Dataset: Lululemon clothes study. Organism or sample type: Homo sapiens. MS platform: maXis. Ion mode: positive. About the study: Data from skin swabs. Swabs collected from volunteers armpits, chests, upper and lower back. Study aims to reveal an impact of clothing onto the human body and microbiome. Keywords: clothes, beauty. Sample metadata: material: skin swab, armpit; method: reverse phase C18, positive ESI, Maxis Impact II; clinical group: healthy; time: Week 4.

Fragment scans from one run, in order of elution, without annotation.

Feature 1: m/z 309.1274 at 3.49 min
(83.0885 0.53),(162.1083 0.56),(163.1139 0.60),(179.0464 0.56),(181.0551 0.56),(181.1221 0.58)
(200.1206 0.67),(236.1042 1.00),(253.1613 0.58),(256.1359 0.76),(257.1600 0.58),(277.0924 0.62)
(285.0854 0.85),(291.1224 0.64)

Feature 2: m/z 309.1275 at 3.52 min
(101.0601 0.08),(107.0667 0.09),(109.0665 0.09),(110.0671 0.08),(112.0397 0.08),(116.0163 0.15)
(143.1103 0.08),(147.0537 0.09),(171.1250 0.09),(251.1312 0.10),(256.1327 0.09),(256.1645 0.08)
(293.2080 0.08),(309.1317 1.00)

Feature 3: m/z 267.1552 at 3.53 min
(119.0844 0.14),(121.0351 0.16),(122.0384 0.14),(211.0823 0.16),(221.0697 0.16),(221.1053 0.14)
(231.1760 0.17),(239.1741 0.14),(249.1154 0.19),(250.1506 0.16),(251.1596 0.15),(255.1074 0.21)
(261.0708 0.16),(267.1545 1.00)

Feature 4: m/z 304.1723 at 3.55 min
(81.0552 0.76),(135.0831 0.84),(160.0230 0.89),(163.0094 0.78),(177.0789 0.84),(203.0584 0.89)
(207.1024 0.78),(220.0757 0.97),(235.1043 0.92),(249.1560 0.81),(268.1290 1.00),(269.1801 0.81)
(275.1694 0.78),(283.0912 0.97)

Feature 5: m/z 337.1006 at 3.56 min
(98.0655 0.13),(163.0247 0.14),(252.0817 0.12),(256.1355 0.14),(261.0834 0.18),(263.1016 0.13)
(279.1689 0.13),(294.0993 0.16),(318.1719 0.15),(319.1898 0.20),(335.1156 0.14),(335.1484 0.14)
(335.1913 0.22),(337.1042 1.00)

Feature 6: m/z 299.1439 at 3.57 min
(95.0850 0.40),(139.0746 0.23),(140.1476 0.16),(147.0752 0.16),(157.0840 0.23),(231.1272 0.24)
(242.1519 0.19),(247.0808 0.18),(280.1801 0.16),(281.1076 0.20),(281.9128 0.16),(286.1484 0.21)
(297.1852 0.17),(299.1476 1.00)

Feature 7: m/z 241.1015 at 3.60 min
(97.0192 0.74),(97.0643 0.68),(99.0382 0.94),(165.0551 0.84),(183.0972 0.81),(185.0209 0.77)
(193.0429 0.68),(200.1433 0.65),(200.9951 0.77),(207.1426 0.94),(209.1192 0.58),(213.1065 0.29)
(224.1001 1.00),(233.0691 0.81)

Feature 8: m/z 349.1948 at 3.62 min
(97.0684 0.59),(145.0634 0.55),(150.0246 0.65),(161.0628 0.73),(185.1186 0.55),(193.1206 0.55)
(202.0724 0.57),(241.0871 0.57),(244.1585 0.63),(315.1071 0.65),(317.1183 0.67),(329.1460 0.59)
(340.1596 0.61),(347.1828 1.00)

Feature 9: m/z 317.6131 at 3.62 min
(97.0277 0.32),(107.0506 1.00),(129.0654 0.45),(130.0490 0.60),(147.0756 0.44),(161.0578 0.29)
(171.0001 0.41),(219.0183 0.33),(231.0152 0.45),(231.0671 0.29),(291.0416 0.34),(299.1930 0.51)
(300.1941 0.31),(316.1048 0.34)

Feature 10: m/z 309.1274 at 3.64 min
(85.0273 0.17),(121.1009 0.10),(142.0356 0.11),(147.0949 0.10),(153.0866 0.12),(165.0629 0.10)
(179.1550 0.10),(211.1258 0.14),(237.0907 0.11),(257.1537 0.10),(291.1565 0.13),(293.2057 0.11)
(307.1686 0.10),(309.1317 1.00)

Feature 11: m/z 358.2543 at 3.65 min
(91.0547 0.19),(146.9451 0.17),(159.0649 0.20),(161.1311 0.17),(179.1496 0.16),(184.0750 0.29)
(219.1229 0.20),(259.1086 0.18),(300.1360 0.16),(316.1013 0.20),(325.1694 0.17),(325.1945 0.19)
(340.1660 0.19),(358.2586 1.00)

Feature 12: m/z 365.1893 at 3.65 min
(151.0410 0.46),(163.1496 0.59),(189.0738 0.64),(225.1049 0.59),(241.1834 0.54),(249.1105 1.00)
(250.0594 0.49),(251.1187 0.48),(276.0559 0.49),(285.2906 0.48),(301.0874 0.55),(328.1316 0.49)
(349.2057 0.72),(363.1786 0.88)

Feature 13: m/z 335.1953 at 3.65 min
(85.0642 0.18),(86.0350 0.20),(100.0796 0.20),(107.0502 0.18),(116.0217 0.18),(162.0237 0.29)
(163.0173 0.22),(170.0769 0.18),(275.1650 0.20),(307.1092 0.21),(316.1086 0.18),(318.1744 0.46)
(333.1776 0.20),(333.2472 1.00)

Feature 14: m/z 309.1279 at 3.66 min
(76.0225 0.09),(86.0294 0.09),(109.0998 0.12),(116.0184 0.11),(139.0374 0.10),(144.1103 0.09)
(151.0459 0.08),(151.0899 0.11),(236.1165 0.10),(245.9104 0.08),(255.2029 0.08),(259.1054 0.12)
(275.2054 0.09),(309.1291 1.00)

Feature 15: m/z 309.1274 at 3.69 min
(85.0282 0.26),(113.0582 0.12),(147.0997 0.10),(162.0196 0.22),(169.0552 0.10),(193.0542 0.13)
(226.1712 0.09),(251.0966 0.11),(251.1250 0.15),(290.1312 0.09),(290.2106 0.16),(307.1578 0.14)
(307.2523 0.11),(309.1315 1.00)

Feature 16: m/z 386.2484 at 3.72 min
(98.0972 0.37),(118.0976 0.35),(189.1251 0.40),(195.0404 0.32),(207.1485 0.30),(237.1059 0.37)
(259.0861 0.34),(308.0171 0.29),(324.8820 0.31),(338.2623 0.32),(367.2713 0.57),(383.0768 0.30)
(384.2431 0.37),(386.2522 1.00)

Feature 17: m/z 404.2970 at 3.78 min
(85.0278 0.02),(95.0841 0.02),(109.1009 0.02),(144.1023 0.02),(145.0483 0.04),(162.0192 0.01)
(162.1054 0.01),(165.1620 0.02),(189.1571 0.01),(327.2207 0.02),(368.7212 0.01),(402.2334 0.01)
(402.2849 0.10),(404.2998 1.00)

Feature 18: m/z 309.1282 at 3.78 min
(97.0642 0.10),(153.0739 0.08),(158.0564 0.07),(164.1070 0.07),(181.1217 0.08),(185.1263 0.07)
(197.0559 0.07),(217.9565 0.07),(230.1562 0.06),(233.0597 0.08),(258.1823 0.08),(266.1011 0.09)
(307.1782 0.12),(309.1305 1.00)

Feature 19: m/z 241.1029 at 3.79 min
(105.0708 0.16),(122.0668 0.11),(136.0871 0.15),(139.0769 0.12),(142.0305 0.13),(174.9361 0.13)
(193.0509 0.18),(205.1152 0.14),(206.0860 0.16),(209.0758 0.19),(215.1519 0.18),(229.1121 0.19)
(232.1030 0.24),(241.1030 1.00)

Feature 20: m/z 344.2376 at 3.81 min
(133.0402 0.21),(135.1109 0.19),(147.1140 0.18),(165.0831 0.19),(177.1002 0.18),(193.1646 0.20)
(211.1602 0.20),(256.1133 0.18),(267.1680 0.18),(271.1605 0.18),(291.1934 0.19),(293.2189 0.22)
(309.2238 0.18),(344.2414 1.00)

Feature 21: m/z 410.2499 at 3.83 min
(85.0281 0.11),(147.0838 0.11),(148.0852 0.06),(163.1164 0.06),(186.1359 0.08),(195.1230 0.06)
(197.1373 0.06),(231.1366 0.08),(284.1445 0.07),(351.0947 0.06),(391.9874 0.07),(392.2437 0.07)
(399.1484 0.06),(410.2547 1.00)

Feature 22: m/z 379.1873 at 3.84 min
(104.1077 0.51),(119.0821 0.56),(149.0552 0.58),(149.1354 0.81),(151.1094 0.51),(175.1461 0.51)
(192.9572 0.61),(243.1107 0.53),(263.1293 0.56),(281.2146 0.64),(282.2262 0.69),(287.0557 0.63)
(376.6667 0.68),(377.1850 1.00)

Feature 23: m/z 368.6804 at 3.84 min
(104.1066 0.53),(184.0719 1.00),(185.0636 0.25),(192.0840 0.24),(205.0956 0.24),(210.0563 0.32)
(231.1214 0.26),(239.1247 0.31),(291.0679 0.26),(329.2758 0.47),(333.1538 0.24),(335.1924 0.25)
(348.6808 0.27),(365.1017 0.32)

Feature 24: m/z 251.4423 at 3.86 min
(81.0695 0.91),(83.0484 0.88),(86.0976 0.94),(104.1035 0.55),(107.0810 0.61),(184.0753 0.64)
(185.1129 0.45),(198.9083 0.70),(209.0903 1.00),(220.1230 0.64),(233.0781 0.88),(234.9242 0.36)
(234.9547 0.79),(241.1150 0.64)

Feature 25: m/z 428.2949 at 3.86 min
(129.0553 0.10),(135.0808 0.11),(167.0721 0.11),(167.1081 0.09),(230.9305 0.11),(282.1237 0.10)
(289.0970 0.10),(325.1114 0.09),(371.1384 0.14),(379.2932 0.12),(383.2595 0.11),(398.1342 0.09)
(417.1757 0.10),(428.3007 1.00)

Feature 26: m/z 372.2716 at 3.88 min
(99.0819 0.09),(123.1321 0.10),(145.0466 0.08),(153.0965 0.09),(165.1601 0.08),(175.1442 0.08)
(183.1766 0.16),(197.0760 0.08),(213.1445 0.08),(251.1729 0.08),(281.1382 0.09),(295.1907 0.12)
(313.1306 0.09),(372.2759 1.00)

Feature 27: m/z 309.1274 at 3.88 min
(143.1104 0.15),(149.0991 0.17),(151.1193 0.15),(159.1176 0.12),(211.1663 0.12),(248.0856 0.12)
(250.1444 0.12),(269.0596 0.12),(293.0898 0.12),(293.2091 0.17),(298.1573 0.15),(299.1003 0.13)
(307.1754 0.16),(309.1315 1.00)

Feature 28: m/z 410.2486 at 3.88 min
(107.0832 0.87),(124.1174 0.85),(143.0723 0.85),(144.1031 0.87),(147.1214 0.85),(165.0527 0.87)
(172.1269 0.97),(195.1139 0.82),(231.1219 1.00),(336.1085 0.82),(348.1904 0.95),(391.0814 0.95)
(393.2243 0.95),(408.1999 0.85)

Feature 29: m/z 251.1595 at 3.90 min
(127.1261 0.08),(137.0671 0.09),(141.0901 0.10),(145.0993 0.12),(170.0923 0.09),(189.0463 0.12)
(192.1448 0.11),(199.0686 0.07),(210.1920 0.06),(213.1328 0.08),(234.1467 0.08),(234.9537 0.11)
(239.0632 0.08),(251.1608 1.00)

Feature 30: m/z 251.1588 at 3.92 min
(119.0863 0.08),(123.0810 0.09),(167.0617 0.14),(173.0894 0.12),(183.1348 0.10),(203.0442 0.14)
(211.9856 0.13),(216.9376 0.12),(221.0842 0.09),(233.1176 0.12),(233.1541 0.11),(234.9525 0.13)
(235.0859 0.09),(251.1609 1.00)

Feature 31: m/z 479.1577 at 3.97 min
(253.2004 0.16),(271.2064 0.58),(327.1642 0.22),(345.1728 0.11),(346.1776 0.11),(363.1845 0.12)
(407.1163 0.23),(425.1288 0.19),(443.1428 1.00),(444.1445 0.28),(445.1440 0.22),(461.1538 0.60)
(462.1568 0.16),(479.1635 0.52)

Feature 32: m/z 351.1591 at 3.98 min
(91.0509 0.37),(151.0459 0.30),(155.1039 0.34),(169.1044 0.41),(171.1147 0.32),(173.1186 0.30)
(181.0820 0.33),(182.1126 0.32),(192.0704 0.36),(253.1957 1.00),(254.1989 0.83),(271.2036 0.36)
(333.1288 0.33),(349.1995 0.51)

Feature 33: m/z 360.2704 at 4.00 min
(85.0478 0.03),(121.0433 0.03),(144.1033 0.03),(163.1510 0.05),(164.1520 0.03),(167.0682 0.04)
(181.1583 0.07),(199.1696 0.04),(202.0981 0.03),(283.1916 0.05),(331.1401 0.03),(342.1573 0.03)
(358.2599 0.10),(360.2750 1.00)

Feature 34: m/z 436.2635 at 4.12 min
(91.0508 0.50),(93.0724 0.47),(105.0701 0.57),(131.0827 0.63),(137.0927 0.46),(151.1167 0.46)
(169.0979 0.62),(173.0940 0.64),(197.1358 0.76),(229.0039 0.46),(292.1731 0.47),(314.1707 0.50)
(319.1465 1.00),(401.2071 0.59)

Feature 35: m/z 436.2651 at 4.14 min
(145.1038 0.13),(147.0800 0.12),(163.0729 0.18),(167.0848 0.15),(181.0547 0.15),(193.9845 0.15)
(195.0928 0.12),(201.0372 0.14),(211.1108 0.13),(251.0707 0.16),(265.1436 0.14),(271.1996 0.12)
(419.2352 0.20),(436.2712 1.00)

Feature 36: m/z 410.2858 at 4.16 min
(91.0569 0.07),(95.0850 0.07),(107.0854 0.08),(147.1139 0.09),(157.0479 0.07),(159.1173 0.07)
(161.0920 0.06),(189.1639 0.14),(213.0947 0.06),(213.1180 0.06),(214.1652 0.08),(253.1992 0.07)
(315.6583 0.07),(410.2898 1.00)

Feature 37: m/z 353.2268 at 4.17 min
(175.0100 0.23),(210.0879 0.15),(222.1545 0.15),(225.1685 0.12),(239.0475 0.13),(253.1968 0.23)
(263.1630 0.12),(296.2206 0.14),(307.2343 0.13),(324.1246 0.13),(335.1375 0.12),(345.1605 0.14)
(351.2117 0.28),(353.2303 1.00)

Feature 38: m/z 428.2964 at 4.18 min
(109.0934 0.03),(119.0842 0.04),(142.9387 0.03),(145.0469 0.09),(146.0555 0.03),(189.0434 0.04)
(189.1553 0.03),(207.1748 0.05),(225.1867 0.05),(227.1302 0.03),(250.1876 0.03),(255.2057 0.04)
(413.1302 0.04),(428.2999 1.00)

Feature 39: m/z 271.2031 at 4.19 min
(81.0821 0.17),(107.0851 0.19),(109.1059 0.20),(138.0456 0.20),(147.0753 0.20),(163.1137 0.19)
(175.1128 0.23),(176.1526 0.18),(177.1320 0.17),(185.1292 0.18),(253.1908 0.59),(255.1230 0.17)
(255.2106 0.27),(271.2022 1.00)

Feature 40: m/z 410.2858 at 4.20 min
(107.0872 0.10),(121.0941 0.10),(123.1187 0.10),(142.9380 0.13),(147.0808 0.10),(157.0467 0.21)
(161.1359 0.10),(254.0332 0.10),(255.2085 0.20),(277.0158 0.10),(284.2115 0.11),(353.1763 0.23)
(408.2550 0.14),(410.2899 1.00)

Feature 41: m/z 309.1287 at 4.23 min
(99.0442 0.08),(99.0878 0.07),(125.0932 0.07),(175.0970 0.08),(177.1081 0.09),(195.1403 0.08)
(206.0377 0.09),(231.1364 0.08),(253.1375 0.11),(262.1392 0.10),(266.1501 0.09),(292.1151 0.08)
(299.6857 0.09),(309.1297 1.00)

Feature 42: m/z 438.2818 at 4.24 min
(117.0696 0.07),(147.0814 0.07),(155.0863 0.07),(197.1317 0.08),(199.1500 0.07),(215.1405 0.07)
(226.1469 0.07),(241.1633 0.08),(257.1192 0.10),(259.1724 0.10),(260.1801 0.07),(343.1895 0.07)
(377.1554 0.07),(438.2856 1.00)

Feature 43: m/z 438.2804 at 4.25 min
(85.0285 0.10),(143.0883 0.09),(157.1115 0.06),(165.0933 0.12),(175.1087 0.07),(189.0899 0.10)
(189.1173 0.11),(217.0961 0.06),(226.1078 0.06),(279.1630 0.07),(416.3828 0.08),(435.6761 0.09)
(436.1569 0.07),(438.2826 1.00)

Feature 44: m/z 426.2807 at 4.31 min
(85.0659 0.22),(99.0837 0.27),(121.1018 0.23),(139.1145 0.30),(143.1101 0.26),(179.1759 0.37)
(189.0542 0.22),(248.1635 0.23),(271.2455 0.30),(291.0912 0.36),(355.2033 0.24),(393.2851 0.26)
(409.2411 0.26),(426.2860 1.00)

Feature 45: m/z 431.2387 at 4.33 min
(125.0945 0.34),(161.1311 0.22),(171.1024 0.18),(189.1095 0.50),(227.1280 0.72),(227.1599 0.13)
(245.1375 0.45),(255.2081 0.98),(256.2138 0.28),(273.2223 0.12),(397.2254 0.38),(415.2320 1.00)
(416.2373 0.35),(431.2429 0.94)

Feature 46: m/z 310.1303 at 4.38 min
(95.0831 0.47),(112.0797 0.42),(191.1026 0.56),(216.1055 0.42),(229.1907 0.48),(240.1049 0.63)
(263.1663 0.48),(291.1967 0.92),(291.2988 0.56),(293.1405 0.53),(293.1935 1.00),(294.9162 0.47)
(304.1425 0.55),(310.1292 0.58)

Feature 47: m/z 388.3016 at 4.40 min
(114.0405 0.18),(123.1231 0.21),(139.0771 0.17),(147.1115 0.16),(163.0704 0.16),(181.0388 0.17)
(209.1940 0.15),(227.1397 0.16),(259.0729 0.16),(271.1408 0.21),(353.1759 0.21),(373.0399 0.16)
(386.2895 0.64),(388.3038 1.00)

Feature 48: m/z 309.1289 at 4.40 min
(106.0756 0.20),(139.1123 0.22),(181.0415 0.17),(233.0629 0.20),(254.1569 0.17),(267.1093 0.17)
(277.0688 0.17),(281.1378 0.19),(289.1410 0.17),(298.1878 0.22),(300.0856 0.21),(307.1534 0.18)
(307.2343 0.21),(309.1304 1.00)

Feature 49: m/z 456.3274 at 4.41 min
(135.0854 0.17),(162.1080 0.19),(188.9776 0.20),(249.1874 0.21),(270.1546 0.22),(299.1652 0.18)
(314.2658 0.18),(315.0430 0.17),(330.6682 0.20),(333.1317 0.20),(454.0771 0.19),(454.2723 0.17)
(454.3127 0.44),(456.3333 1.00)

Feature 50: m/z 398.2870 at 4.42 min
(139.1523 0.35),(165.0923 0.14),(191.1798 0.12),(191.2348 0.14),(192.1806 0.14),(203.1636 0.14)
(210.1949 0.15),(213.1153 0.13),(237.1876 0.14),(252.0376 0.14),(265.1732 0.13),(282.1339 0.13)
(383.2559 0.13),(398.2873 1.00)

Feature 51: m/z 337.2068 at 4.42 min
(110.0721 0.30),(111.1204 0.26),(163.0757 0.30),(216.1817 0.26),(217.0669 0.21),(218.1303 0.29)
(255.0882 0.21),(285.0987 0.19),(292.1867 0.22),(292.2344 0.19),(317.1144 0.24),(320.2358 0.26)
(335.1868 0.28),(337.2045 1.00)

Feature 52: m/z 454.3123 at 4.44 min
(85.0293 0.03),(99.0802 0.05),(119.0872 0.07),(133.1035 0.04),(135.1214 0.04),(167.1057 0.03)
(203.1722 0.03),(215.1787 0.04),(233.1901 0.03),(251.1962 0.04),(444.7098 0.03),(452.2586 0.05)
(452.3033 0.05),(454.3173 1.00)

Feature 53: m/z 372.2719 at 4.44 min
(85.0284 0.16),(110.1046 0.15),(127.0049 0.15),(141.1185 0.16),(145.0545 0.16),(159.1125 0.17)
(169.0213 0.15),(199.1333 0.15),(211.1662 0.14),(229.1421 0.15),(256.2051 0.15),(279.1947 0.14)
(353.1801 0.14),(372.2756 1.00)

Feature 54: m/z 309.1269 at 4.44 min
(81.0696 1.00),(101.0581 0.55),(125.0955 0.41),(189.0928 0.50),(211.1691 0.54),(219.0844 0.52)
(219.1787 0.52),(253.1169 0.45),(275.1136 0.52),(280.1205 0.48),(288.0858 0.61),(292.1698 0.48)
(293.1714 0.52),(297.1505 0.46)

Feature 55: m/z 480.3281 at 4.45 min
(117.0977 0.19),(173.1316 0.20),(190.9568 0.22),(191.0669 0.21),(221.1556 0.19),(239.0663 0.20)
(253.1916 0.32),(425.1385 0.19),(443.1375 0.27),(460.1876 0.20),(462.1848 0.22),(463.2387 0.19)
(464.2878 0.25),(480.3311 1.00)

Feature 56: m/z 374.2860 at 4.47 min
(85.0261 0.07),(97.1015 0.10),(131.0401 0.05),(145.0498 0.12),(177.1584 0.05),(195.0957 0.06)
(209.1134 0.05),(234.1922 0.07),(297.2051 0.10),(325.1688 0.05),(339.1231 0.06),(357.1910 0.06)
(372.2755 0.06),(374.2901 1.00)

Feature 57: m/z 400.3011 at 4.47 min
(85.0255 0.14),(123.0767 0.14),(123.1164 0.19),(127.1125 0.14),(203.1822 0.14),(228.0374 0.17)
(247.0512 0.14),(249.0303 0.14),(363.1747 0.15),(365.1813 0.14),(380.2323 0.15),(398.2295 0.14)
(398.2860 0.44),(400.3046 1.00)

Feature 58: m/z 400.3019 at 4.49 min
(98.0655 0.11),(129.0688 0.11),(137.1112 0.12),(147.0849 0.14),(153.0543 0.11),(183.1833 0.13)
(233.0671 0.11),(277.9412 0.12),(311.8837 0.12),(340.2204 0.14),(365.1964 0.11),(365.2306 0.12)
(398.2845 0.16),(400.3051 1.00)

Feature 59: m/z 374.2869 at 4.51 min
(85.0422 0.22),(135.1134 0.18),(145.0500 0.35),(177.1375 0.18),(183.1351 0.19),(231.1003 0.21)
(260.1931 0.23),(308.1954 0.21),(312.1903 0.27),(335.9332 0.20),(336.0609 0.19),(354.2701 0.19)
(372.2552 0.35),(374.2894 1.00)

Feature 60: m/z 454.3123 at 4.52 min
(105.0670 0.53),(128.1160 0.50),(147.0755 0.48),(151.1119 1.00),(157.1043 0.48),(162.1064 0.53)
(213.1195 0.53),(218.9901 0.60),(255.1583 0.53),(297.0991 0.55),(436.2880 0.63),(437.2577 0.52)
(452.2125 0.52),(452.2976 0.71)
